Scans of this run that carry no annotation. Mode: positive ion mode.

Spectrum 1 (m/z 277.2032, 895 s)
LARGE: [135.1164 / 121.1021 / 107.0852 / 93.0693 / 79.0544]
SMALL: [109.1057 / 105.0692 / 95.0842 / 94.0727 / 91.0544 / 81.0716 / 80.0583 / 77.0374 / 67.0543]

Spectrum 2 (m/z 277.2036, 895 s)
LARGE: [107.0854 / 93.0706 / 79.0542]
SMALL: [147.1216 / 135.1160 / 121.1009 / 109.1050 / 105.0707 / 95.0869 / 91.0545 / 81.0692 / 77.0369 / 69.0746 / 67.0579]

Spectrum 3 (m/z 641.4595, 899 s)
LARGE: [303.2309 / 229.1953 / 221.1528 / 207.1375 / 149.1329 / 135.1166 / 121.1017 / 109.1008 / 95.0844]
SMALL: [304.2322 / 285.2174 / 147.1161 / 107.0849 / 81.0708]

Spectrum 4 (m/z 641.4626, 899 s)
LARGE: [303.2331 / 229.1945 / 221.1526 / 149.1327 / 121.1017 / 109.1004]
SMALL: [285.2224 / 230.2002 / 227.1804 / 207.1379 / 135.1165 / 133.1000 / 95.0853 / 81.0706]

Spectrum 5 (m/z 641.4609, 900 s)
LARGE: [303.2318 / 229.1953 / 149.1328 / 121.1000 / 95.0862]
SMALL: [304.2358 / 285.2226 / 230.1995 / 221.1526 / 207.1371 / 135.1171 / 109.1012 / 107.0853 / 81.0694]

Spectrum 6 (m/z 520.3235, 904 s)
LARGE: [184.0733]
SMALL: [518.3268 / 235.1793 / 233.1543 / 187.1458 / 185.0735 / 161.1655 / 161.1344 / 104.1030]

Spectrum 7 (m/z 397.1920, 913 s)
LARGE: [187.1471 / 147.0431]
SMALL: [215.1368 / 188.1493 / 159.1230 / 148.0509 / 146.1132 / 145.0996 / 131.0859 / 119.0490 / 91.0536 / 81.0685]

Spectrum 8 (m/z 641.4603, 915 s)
LARGE: [304.2348 / 303.2331 / 257.2262]
SMALL: [285.2216 / 275.2299 / 258.2280 / 201.1654 / 161.1340 / 149.1317 / 147.1161 / 123.1144 / 121.1019 / 109.1032 / 95.0843]

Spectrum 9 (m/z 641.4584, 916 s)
LARGE: [303.2315 / 257.2273]
SMALL: [304.2341 / 285.2237 / 275.2419 / 258.2332 / 247.1677 / 201.1605 / 161.1345 / 159.1171 / 147.1173 / 107.0841 / 95.0843 / 81.0703]

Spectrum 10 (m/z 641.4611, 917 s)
LARGE: [303.2318 / 257.2247]
SMALL: [304.2362 / 285.2228 / 258.2289 / 247.1703 / 201.1635 / 175.1477 / 161.1337 / 159.1163 / 147.1175 / 121.1061 / 95.0851 / 81.0700]

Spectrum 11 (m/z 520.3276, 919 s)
LARGE: [184.0746 / 104.1070]
SMALL: [502.3311 / 279.2052 / 258.1085 / 217.1815 / 185.0867 / 86.0956]

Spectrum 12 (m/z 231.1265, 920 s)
LARGE: [187.1471 / 145.1003 / 131.0858 / 119.0850 / 109.1001 / 107.0857 / 105.0691 / 95.0856 / 93.0704 / 91.0532 / 81.0705 / 79.0545 / 67.0533]
SMALL: [177.0932]

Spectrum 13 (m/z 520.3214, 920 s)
LARGE: [184.0743 / 104.1066]
SMALL: [502.3387 / 329.1152 / 185.0730 / 139.0788 / 105.1123 / 86.0993]

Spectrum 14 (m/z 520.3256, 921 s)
LARGE: [184.0733 / 104.1069]
SMALL: [502.3289 / 443.2322 / 337.2835 / 251.1715 / 233.1504 / 185.0710 / 124.9961 / 86.0951]

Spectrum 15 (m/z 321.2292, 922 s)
LARGE: [175.1501 / 147.1185 / 145.0996 / 135.1167 / 133.1016 / 123.1150 / 121.0987 / 119.0861 / 109.1009 / 107.0862 / 95.0853 / 93.0705 / 81.0697 / 67.0540]

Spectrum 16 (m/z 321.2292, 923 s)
LARGE: [303.2300 / 275.2351 / 175.1476 / 135.1167 / 133.1004 / 123.1160 / 121.1012 / 119.0831 / 109.1011 / 107.0851 / 105.0710 / 95.0866 / 93.0709 / 81.0705]

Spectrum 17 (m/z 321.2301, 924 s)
LARGE: [161.1311 / 147.1165 / 135.1167 / 133.1007 / 123.1181 / 121.1015 / 119.0849 / 109.1015 / 107.0850 / 105.0694 / 95.0849 / 93.0702 / 81.0682 / 67.0535]

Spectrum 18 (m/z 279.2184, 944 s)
LARGE: [109.0999 / 95.0849 / 81.0704 / 67.0545]
SMALL: [145.0976 / 135.1182 / 123.1177 / 121.0987 / 110.1010 / 107.0835 / 93.0718 / 82.0721 / 79.0552 / 68.0590]

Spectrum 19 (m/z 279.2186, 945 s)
LARGE: [95.0860 / 81.0694 / 67.0543]
SMALL: [131.0887 / 123.1161 / 121.1033 / 109.1008 / 107.0874 / 105.0717 / 93.0698 / 83.0842 / 79.0526 / 69.0713 / 65.0373]

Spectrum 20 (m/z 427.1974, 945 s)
LARGE: [187.1485 / 177.0555 / 161.1305]
SMALL: [383.2780 / 235.1756 / 217.1646 / 188.1529 / 178.0596 / 159.1135 / 145.1035 / 145.0289 / 131.0841 / 119.0968 / 105.0686]

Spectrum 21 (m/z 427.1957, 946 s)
LARGE: [187.1491 / 177.0534]
SMALL: [235.1686 / 217.1532 / 215.1419 / 199.1427 / 188.1527 / 185.1585 / 178.0709 / 161.1313 / 159.1179 / 145.0979 / 145.0281 / 131.0865]

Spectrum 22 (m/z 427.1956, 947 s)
LARGE: [187.1484 / 177.0545]
SMALL: [235.1745 / 217.1673 / 215.1435 / 189.1588 / 188.1522 / 178.0533 / 161.1351 / 145.1053 / 145.0310 / 137.0927 / 131.0806 / 95.0844]

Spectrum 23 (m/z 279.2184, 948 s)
LARGE: [95.0855 / 81.0693 / 67.0559]
SMALL: [163.1464 / 135.1146 / 123.1141 / 121.0989 / 109.1006 / 107.0876 / 105.0686 / 96.0899 / 93.0677 / 82.0734 / 79.0540]

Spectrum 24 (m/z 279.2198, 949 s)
LARGE: [109.1002 / 95.0856 / 81.0708 / 67.0542]
SMALL: [149.1354 / 123.1169 / 121.0990 / 107.0829 / 96.0894 / 93.0712 / 83.0895 / 79.0549 / 69.0689 / 68.0567]

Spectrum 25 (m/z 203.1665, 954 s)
LARGE: [147.1174 / 133.1003 / 119.0859 / 105.0700 / 91.0543 / 81.0692]
SMALL: [161.1338 / 109.1002 / 107.0846 / 95.0859 / 93.0701 / 79.0540 / 69.0695 / 67.0534]

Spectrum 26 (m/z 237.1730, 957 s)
LARGE: [163.1487 / 107.0865 / 105.0718]
SMALL: [164.1518 / 161.1293 / 159.1167 / 135.1180 / 121.0985 / 119.0830 / 109.0983 / 95.0863 / 93.0689 / 81.0701 / 67.0549]

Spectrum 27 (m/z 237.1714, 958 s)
LARGE: [163.1488 / 107.0844]
SMALL: [164.1466 / 161.1334 / 135.1174 / 121.0980 / 119.0865 / 105.0703 / 95.0881 / 93.0710 / 91.0551 / 82.0726 / 81.0690 / 79.0549]

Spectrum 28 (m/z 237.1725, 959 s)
LARGE: [163.1474 / 107.0855]
SMALL: [164.1502 / 161.1326 / 123.1156 / 121.1014 / 119.0872 / 105.0699 / 95.0859 / 93.0703 / 83.0850 / 81.0701 / 69.0686 / 67.0547]

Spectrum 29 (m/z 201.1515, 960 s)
LARGE: [147.1165 / 133.1025 / 119.0843 / 107.0873 / 105.0700 / 95.0855 / 93.0695 / 91.0549 / 81.0699]
SMALL: [145.1013 / 131.0835 / 121.0999 / 109.1030 / 67.0533]

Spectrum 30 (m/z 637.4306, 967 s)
LARGE: [301.2159 / 283.2080]
SMALL: [320.2292 / 319.2298 / 302.2189 / 284.2084 / 273.2182 / 265.1949 / 256.2155 / 255.2097 / 227.1753 / 135.1205 / 109.1027 / 95.0842]

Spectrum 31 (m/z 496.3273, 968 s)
LARGE: [184.0721 / 104.1069]
SMALL: [479.3147 / 478.3197 / 313.2748 / 258.1071 / 185.0763 / 184.1633 / 125.0018 / 105.1112 / 87.0985 / 86.0955 / 81.0719 / 60.0793]

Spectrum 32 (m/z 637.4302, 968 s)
LARGE: [301.2156 / 283.2052]
SMALL: [320.2260 / 319.2258 / 302.2203 / 284.2095 / 273.2232 / 265.1965 / 255.2063 / 227.1779 / 225.1628 / 135.1169 / 109.1019 / 95.0830]

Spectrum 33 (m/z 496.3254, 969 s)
LARGE: [184.0740 / 104.1067]
SMALL: [479.3355 / 478.3306 / 381.2136 / 317.1984 / 313.2787 / 258.1084 / 186.0737 / 185.0767 / 124.9997 / 105.1107 / 86.0952 / 60.0759]

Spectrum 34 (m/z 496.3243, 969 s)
LARGE: [184.0730 / 104.1068]
SMALL: [479.3259 / 478.3246 / 419.2397 / 316.2515 / 313.2772 / 258.1180 / 186.0751 / 185.0779 / 145.1001 / 124.9997 / 105.1116 / 86.0952]

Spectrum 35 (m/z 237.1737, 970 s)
LARGE: [163.1474 / 107.0849]
SMALL: [164.1527 / 161.1331 / 145.1020 / 135.1190 / 121.1000 / 109.1017 / 105.0735 / 95.0851 / 93.0709 / 91.0544 / 81.0694 / 67.0531]

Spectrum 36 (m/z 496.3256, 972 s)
LARGE: [184.0732 / 104.1067]
SMALL: [479.3295 / 478.3361 / 387.2859 / 313.2881 / 258.1095 / 215.1697 / 185.0760 / 124.9993 / 105.1069 / 86.0982 / 71.0823]

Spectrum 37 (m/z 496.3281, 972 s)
LARGE: [184.0732 / 104.1064]
SMALL: [479.4144 / 479.3298 / 478.3299 / 415.2860 / 313.2686 / 258.1069 / 186.0790 / 185.0742 / 161.1245 / 124.9984 / 105.1078 / 86.0954]

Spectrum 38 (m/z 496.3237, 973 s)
LARGE: [184.0730 / 104.1070]
SMALL: [479.3330 / 478.3350 / 313.2652 / 258.1119 / 235.1794 / 203.1611 / 185.0778 / 124.9960 / 105.1111 / 86.0976 / 71.0841]

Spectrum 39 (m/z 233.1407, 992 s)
LARGE: [95.0126]
SMALL: [187.1485 / 177.0914 / 145.1017 / 131.0859 / 119.0858 / 109.0642 / 107.0871 / 105.0711 / 95.0856 / 93.0721 / 91.0549 / 81.0707 / 79.0522]

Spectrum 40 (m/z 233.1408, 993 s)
LARGE: [177.0898 / 95.0128]
SMALL: [187.1480 / 157.1003 / 145.0994 / 131.0855 / 109.0656 / 107.0851 / 105.0700 / 95.0846 / 93.0702 / 91.0545 / 81.0686 / 79.0535]

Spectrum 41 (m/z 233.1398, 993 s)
LARGE: [95.0132]
SMALL: [187.1475 / 177.0913 / 145.1010 / 131.0830 / 109.0649 / 107.0858 / 105.0693 / 96.0161 / 95.0857 / 93.0696 / 91.0546 / 81.0696 / 79.0539]

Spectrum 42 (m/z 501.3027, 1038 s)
LARGE: [233.1539 / 205.1608 / 187.1501]
SMALL: [484.3400 / 251.1571 / 234.1566 / 231.1382 / 217.1639 / 215.1428 / 189.1632 / 188.1502 / 177.1294 / 159.1213 / 145.1207]

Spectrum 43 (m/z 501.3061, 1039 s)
LARGE: [233.1524 / 189.1634 / 187.1482]
SMALL: [251.1632 / 234.1556 / 231.1411 / 215.1403 / 206.1579 / 205.1597 / 199.1450 / 190.1702 / 188.1494 / 159.1158 / 107.0877]

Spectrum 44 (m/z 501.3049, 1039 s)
LARGE: [233.1515 / 187.1462]
SMALL: [251.1588 / 235.1651 / 234.1599 / 217.1468 / 215.1429 / 206.1593 / 205.1591 / 189.1638 / 188.1549 / 177.1179 / 159.1160 / 119.0822]

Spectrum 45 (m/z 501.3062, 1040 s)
LARGE: [233.1553 / 215.1420 / 205.1596 / 189.1622 / 187.1463]
SMALL: [251.1657 / 235.1648 / 234.1577 / 231.1352 / 217.1554 / 188.1502 / 161.1294 / 159.1418 / 159.1164]

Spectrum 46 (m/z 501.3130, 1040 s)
LARGE: [233.1544 / 215.1458 / 205.1593 / 189.1606 / 187.1518]
SMALL: [251.1652 / 235.1712 / 234.1555 / 231.1372 / 206.1636 / 188.1504 / 177.1219 / 159.1180 / 131.0839]

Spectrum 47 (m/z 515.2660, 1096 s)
LARGE: [233.1531 / 215.1465]
SMALL: [284.1846 / 265.1274 / 234.1969 / 234.1566 / 231.1350 / 227.1242 / 219.1323 / 216.1463 / 203.1369 / 187.1513 / 161.0890 / 133.1030]

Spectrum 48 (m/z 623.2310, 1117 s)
LARGE: [606.2462 / 605.2308]
SMALL: [607.2456 / 573.1630 / 545.3866 / 545.2135 / 517.2678]

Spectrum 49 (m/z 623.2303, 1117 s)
LARGE: [606.2381 / 605.2322]
SMALL: [606.3557 / 595.2283 / 563.2252 / 545.2030]

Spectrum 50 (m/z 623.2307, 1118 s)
LARGE: [623.2391 / 605.2399]
SMALL: [607.2416 / 606.2380 / 573.2112 / 546.2083 / 545.3157 / 545.2345]

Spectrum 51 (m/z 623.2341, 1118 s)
LARGE: [606.2499 / 605.2495 / 545.2297]
SMALL: [607.2686 / 606.3649 / 546.2247]

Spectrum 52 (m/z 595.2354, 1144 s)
LARGE: [535.3365 / 535.2267]

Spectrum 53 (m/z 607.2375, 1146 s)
LARGE: [579.2345 / 547.2479]

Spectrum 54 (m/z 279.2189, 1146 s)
LARGE: [109.1008 / 95.0866 / 81.0691 / 67.0538]
SMALL: [137.1315 / 135.1116 / 123.1159 / 121.1027 / 107.0833 / 96.0899 / 93.0712 / 82.0737 / 79.0521 / 69.0663]

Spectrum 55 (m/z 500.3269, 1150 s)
LARGE: [233.1552 / 187.1483]
SMALL: [418.3327 / 251.1647 / 235.1648 / 234.1574 / 217.1584 / 215.1684 / 189.1607 / 188.1517 / 175.1093 / 147.1157 / 145.0963 / 85.0651]

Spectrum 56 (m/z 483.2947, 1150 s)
LARGE: [233.1541 / 215.1424 / 188.1484 / 187.1478]
SMALL: [435.2761 / 417.2802 / 391.2950 / 234.1640 / 231.1318 / 175.1139 / 159.1180 / 147.1174 / 145.1005 / 105.0717]

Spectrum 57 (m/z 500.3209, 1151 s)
LARGE: [233.1533 / 187.1471]
SMALL: [252.1661 / 251.1638 / 234.1582 / 231.1328 / 216.1417 / 215.1423 / 189.1628 / 188.1492 / 175.1109 / 95.0817 / 95.0104 / 85.0641]

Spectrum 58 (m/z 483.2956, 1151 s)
LARGE: [233.1541 / 187.1469]
SMALL: [436.2865 / 418.2781 / 417.2761 / 374.3104 / 235.1512 / 234.1572 / 231.1389 / 215.1413 / 188.1511 / 175.1127 / 145.1039 / 131.0843]

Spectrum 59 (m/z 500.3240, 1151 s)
LARGE: [233.1546 / 187.1474]
SMALL: [253.1699 / 251.1656 / 234.1562 / 231.1446 / 216.1432 / 215.1530 / 189.1909 / 189.1573 / 188.1482 / 175.1123 / 95.0110 / 85.0641]

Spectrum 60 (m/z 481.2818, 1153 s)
LARGE: [435.2861 / 418.2807 / 417.2785 / 389.2844 / 233.1514 / 215.1418 / 187.1476]
SMALL: [436.2949 / 390.2865 / 371.2679 / 231.1359 / 205.1561 / 188.1538 / 175.1123]

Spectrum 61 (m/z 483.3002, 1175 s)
LARGE: [233.1522 / 215.1434 / 213.1262 / 187.1472]
SMALL: [471.0209 / 234.1782 / 216.1453 / 214.1283 / 205.1633 / 199.1550 / 188.1510 / 185.1309 / 159.1174 / 145.0998]

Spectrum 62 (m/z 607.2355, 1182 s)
LARGE: [548.2199 / 547.2285 / 375.1183]

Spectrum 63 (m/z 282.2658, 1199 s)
LARGE: [114.0920 / 100.0748 / 97.1013 / 97.0644 / 95.0839 / 93.0717 / 83.0855 / 81.0698 / 71.0840 / 69.0687]
SMALL: [135.1174 / 111.0806 / 109.1015 / 86.0602]

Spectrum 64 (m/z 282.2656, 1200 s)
LARGE: [114.0901 / 111.1165 / 100.0748 / 97.1012 / 97.0643 / 95.0856 / 86.0594 / 83.0850 / 81.0690 / 71.0859 / 69.0699]
SMALL: [135.1216 / 121.1031 / 111.0798]

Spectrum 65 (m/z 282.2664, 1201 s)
LARGE: [114.0906 / 100.0752 / 97.1011 / 95.0870 / 83.0859 / 81.0683 / 69.0698]
SMALL: [149.1315 / 111.1169 / 107.0862 / 97.0649 / 93.0708 / 86.0580 / 71.0846]

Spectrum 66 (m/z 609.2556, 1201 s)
LARGE: [591.3149 / 591.2527 / 559.2457 / 282.2777 / 161.0677]

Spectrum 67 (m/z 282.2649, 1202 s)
LARGE: [114.0919 / 111.0798 / 100.0771 / 97.1004 / 95.0853 / 83.0849 / 81.0697 / 71.0854 / 69.0696]
SMALL: [135.1160 / 121.1027 / 107.0848 / 97.0657 / 93.0709]

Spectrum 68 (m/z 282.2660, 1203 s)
LARGE: [121.1022 / 114.0902 / 107.0862 / 100.0749 / 97.1009 / 95.0857 / 83.0853 / 81.0707 / 71.0826 / 69.0691]
SMALL: [111.1163 / 109.0994 / 97.0658 / 93.0678]

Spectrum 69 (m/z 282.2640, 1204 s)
LARGE: [114.0890 / 111.1166 / 100.0775 / 97.1025 / 97.0650 / 95.0852 / 93.0689 / 83.0851 / 81.0699 / 69.0688]
SMALL: [111.0811 / 107.0839 / 85.0994 / 71.0852]

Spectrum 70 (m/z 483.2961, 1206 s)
LARGE: [233.1546 / 215.1410 / 213.1290 / 187.1493]
SMALL: [235.1668 / 234.1542 / 231.1355 / 217.1483 / 216.1494 / 205.1624 / 199.1395 / 189.1625 / 188.1528 / 109.0961]

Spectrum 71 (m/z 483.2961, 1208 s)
LARGE: [233.1538 / 215.1418 / 213.1275 / 187.1477]
SMALL: [447.2824 / 234.1552 / 216.1444 / 214.1269 / 205.1573 / 201.1688 / 199.1556 / 188.1504 / 109.0999 / 95.0866]

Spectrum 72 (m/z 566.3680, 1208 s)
LARGE: [549.3477 / 334.2405 / 319.3105 / 298.2099 / 248.1669 / 241.1860 / 233.1525 / 189.1409 / 107.0850]

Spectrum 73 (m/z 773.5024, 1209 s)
LARGE: [612.4600 / 611.4653]
SMALL: [719.5092 / 613.4544 / 519.4340 / 336.2573 / 335.2568 / 334.2453 / 333.2903 / 333.2462 / 261.2169 / 259.2044 / 184.0779 / 135.1172]

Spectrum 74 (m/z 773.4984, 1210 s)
LARGE: [612.4773 / 611.4636 / 335.2596]
SMALL: [773.5082 / 755.5192 / 665.4476 / 613.4615 / 611.6541 / 336.2656 / 333.2431 / 261.2183 / 259.2083 / 241.1896 / 135.1150]

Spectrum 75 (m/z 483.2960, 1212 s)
LARGE: [233.1529 / 215.1433 / 213.1280 / 187.1470]
SMALL: [447.2863 / 234.1577 / 231.1366 / 217.1532 / 216.1446 / 214.1317 / 211.1116 / 205.1621 / 201.1620 / 188.1518]

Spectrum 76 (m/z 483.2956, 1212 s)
LARGE: [233.1532 / 215.1412 / 213.1272 / 187.1477]
SMALL: [447.2827 / 234.1575 / 217.1580 / 216.1485 / 214.1301 / 211.1130 / 205.1564 / 188.1503 / 145.1003 / 109.0995]

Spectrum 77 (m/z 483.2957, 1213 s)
LARGE: [233.1541 / 215.1428 / 213.1283 / 187.1476]
SMALL: [447.2893 / 234.1587 / 216.1463 / 214.1305 / 205.1584 / 201.1641 / 188.1506 / 177.0915 / 145.1000 / 109.1018]

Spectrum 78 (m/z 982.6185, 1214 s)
LARGE: [484.3134 / 483.3091]
SMALL: [502.3624 / 500.3337 / 485.3167 / 483.5522 / 467.3098 / 466.2923 / 465.3834 / 465.3014 / 448.2724 / 447.2881 / 234.1645 / 233.1517]

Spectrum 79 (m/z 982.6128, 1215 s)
LARGE: [484.3149 / 483.3100]
SMALL: [668.9549 / 505.2853 / 502.3560 / 485.3183 / 483.4937 / 467.3183 / 466.3114 / 465.3907 / 465.3045 / 447.2841 / 234.1587 / 233.1535]

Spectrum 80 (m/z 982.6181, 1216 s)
LARGE: [484.3132 / 483.3079]
SMALL: [700.0099 / 505.2872 / 502.3637 / 500.3489 / 486.3206 / 485.3177 / 467.3108 / 466.3046 / 465.3015 / 447.2879 / 234.1632 / 233.1527]

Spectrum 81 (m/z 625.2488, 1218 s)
LARGE: [608.2457 / 607.2536 / 582.2916 / 581.2754 / 566.2763 / 565.4351 / 565.2368 / 538.2578 / 537.2662]

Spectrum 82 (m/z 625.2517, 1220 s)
LARGE: [608.2408 / 581.2902 / 565.2472 / 539.2925 / 538.2582 / 197.1563]

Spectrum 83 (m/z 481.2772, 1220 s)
LARGE: [233.1527 / 215.1433 / 213.1268 / 187.1476]
SMALL: [447.2864 / 234.1585 / 231.1356 / 216.1495 / 214.1290 / 211.1099 / 205.1575 / 201.1643 / 145.1010 / 109.1002]

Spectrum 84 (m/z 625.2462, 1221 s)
LARGE: [607.2291 / 593.7157 / 566.2578 / 565.2374 / 539.2392 / 538.2286]

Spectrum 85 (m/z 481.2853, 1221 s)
LARGE: [233.1541 / 215.1442 / 213.1282 / 187.1479]
SMALL: [447.2905 / 234.1614 / 231.1367 / 216.1463 / 214.1322 / 205.1584 / 201.1622 / 199.1486 / 131.0883 / 109.1022]

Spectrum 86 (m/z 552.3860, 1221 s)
LARGE: [535.4147 / 534.3777 / 302.2310 / 271.2397 / 264.1597 / 248.1646 / 233.1452 / 187.1494 / 134.0984]

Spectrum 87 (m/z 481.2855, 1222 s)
LARGE: [233.1536 / 215.1435 / 213.1266 / 187.1470]
SMALL: [463.2763 / 447.2894 / 435.3049 / 234.1548 / 231.1365 / 216.1429 / 214.1290 / 205.1614 / 201.1658 / 109.1033]

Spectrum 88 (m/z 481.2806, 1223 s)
LARGE: [233.1536 / 215.1430 / 213.1272 / 187.1497]
SMALL: [447.2815 / 436.2842 / 234.1540 / 231.1426 / 216.1514 / 214.1339 / 211.1158 / 205.1581 / 201.1638 / 175.1112]

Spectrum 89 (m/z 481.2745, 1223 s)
LARGE: [233.1542 / 215.1434 / 213.1265 / 187.1482]
SMALL: [463.2798 / 447.2870 / 435.2852 / 234.1591 / 231.1385 / 216.1490 / 214.1303 / 205.1638 / 201.1633 / 131.0847]

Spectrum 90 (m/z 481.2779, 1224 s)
LARGE: [233.1529 / 215.1429 / 213.1272 / 187.1493]
SMALL: [463.2867 / 447.2867 / 234.1567 / 231.1383 / 216.1512 / 214.1292 / 205.1573 / 201.1622 / 175.1098 / 105.0695]

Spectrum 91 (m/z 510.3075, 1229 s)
LARGE: [262.1787 / 233.1566]
SMALL: [466.3320 / 339.3516 / 278.1743 / 273.1448 / 263.1839 / 231.1315 / 206.1747 / 205.1577 / 187.1444 / 161.1280 / 89.0621]

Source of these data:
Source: Eremophila sturtii
MS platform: micrOTOF-Q II
Preparation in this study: Leaf material extracted (weight normalised), 50% acetonitrile extract, LC-MS/MS on micrOTOF-Q II, used for feature-based molecular networking.
This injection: material: leaf extract; phylogenetic clade: h; setting: eremean
Dataset: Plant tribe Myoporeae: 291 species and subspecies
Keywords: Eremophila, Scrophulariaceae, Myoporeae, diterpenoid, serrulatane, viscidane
